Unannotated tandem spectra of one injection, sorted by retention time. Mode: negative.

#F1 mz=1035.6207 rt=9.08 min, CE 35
- M [4 to 15%]: 126.884	110.947
- S [15 to 50%]: 905.770	667.378	647.557	545.914
- VS [over 50%]: 112.985

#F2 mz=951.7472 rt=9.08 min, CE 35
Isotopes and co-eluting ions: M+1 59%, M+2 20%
- S [15 to 50%]: 648.270	577.632	537.375	442.118	380.202	241.086	115.129
- VS [over 50%]: 281.247	255.232

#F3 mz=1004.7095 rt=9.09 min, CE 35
- S [15 to 50%]: 157.840
- VS [over 50%]: 868.599	552.645	540.465	504.395	400.141	281.247	252.110	228.030	198.989

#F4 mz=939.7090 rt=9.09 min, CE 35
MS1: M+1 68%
- S [15 to 50%]: 761.418	629.323	285.061	281.246	244.094	202.212	199.975	153.163
- VS [over 50%]: 893.623	255.231

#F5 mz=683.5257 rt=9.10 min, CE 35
- S [15 to 50%]: 637.414
- VS [over 50%]: 505.318

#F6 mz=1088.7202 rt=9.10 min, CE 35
- S [15 to 50%]: 167.977	158.020	125.891
- VS [over 50%]: 967.886	943.215	910.648	733.761	527.857	233.258	112.985

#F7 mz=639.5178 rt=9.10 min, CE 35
- S [15 to 50%]: 379.302	274.581	147.338	147.331	147.320	147.301	147.292	86.821
- VS [over 50%]: 173.409	147.311

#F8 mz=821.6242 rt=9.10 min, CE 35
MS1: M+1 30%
- M [4 to 15%]: 644.894	579.607	428.044	116.930	109.987	98.057	88.993
- S [15 to 50%]: 168.042
- VS [over 50%]: 771.636

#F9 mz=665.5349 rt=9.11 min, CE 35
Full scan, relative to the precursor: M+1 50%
- VS [over 50%]: 647.450	565.651	532.828	439.122	285.102	183.801	142.097	82.911

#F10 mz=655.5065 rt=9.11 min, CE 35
- VS [over 50%]: 385.433	245.191	165.141	159.020	118.917

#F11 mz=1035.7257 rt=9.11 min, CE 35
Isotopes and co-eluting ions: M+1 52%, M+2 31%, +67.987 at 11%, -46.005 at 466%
- S [15 to 50%]: 594.403	570.912	525.133	344.989	299.880	276.173	257.825	191.039
- VS [over 50%]: 281.247	112.985

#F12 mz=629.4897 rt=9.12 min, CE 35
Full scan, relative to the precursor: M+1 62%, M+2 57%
- VS [over 50%]: 627.983	516.472	373.186	221.177	213.255	82.897

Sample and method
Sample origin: Homo sapiens
Mass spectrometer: Obitrap ID-X Tribrid
Method: HILIC, negative ESI, metabolomics
Decomposition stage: Fresh
Material: tibial bone
Time: 2-10 days (fresh, pre-placement)
Clinical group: deceased body donor
Title: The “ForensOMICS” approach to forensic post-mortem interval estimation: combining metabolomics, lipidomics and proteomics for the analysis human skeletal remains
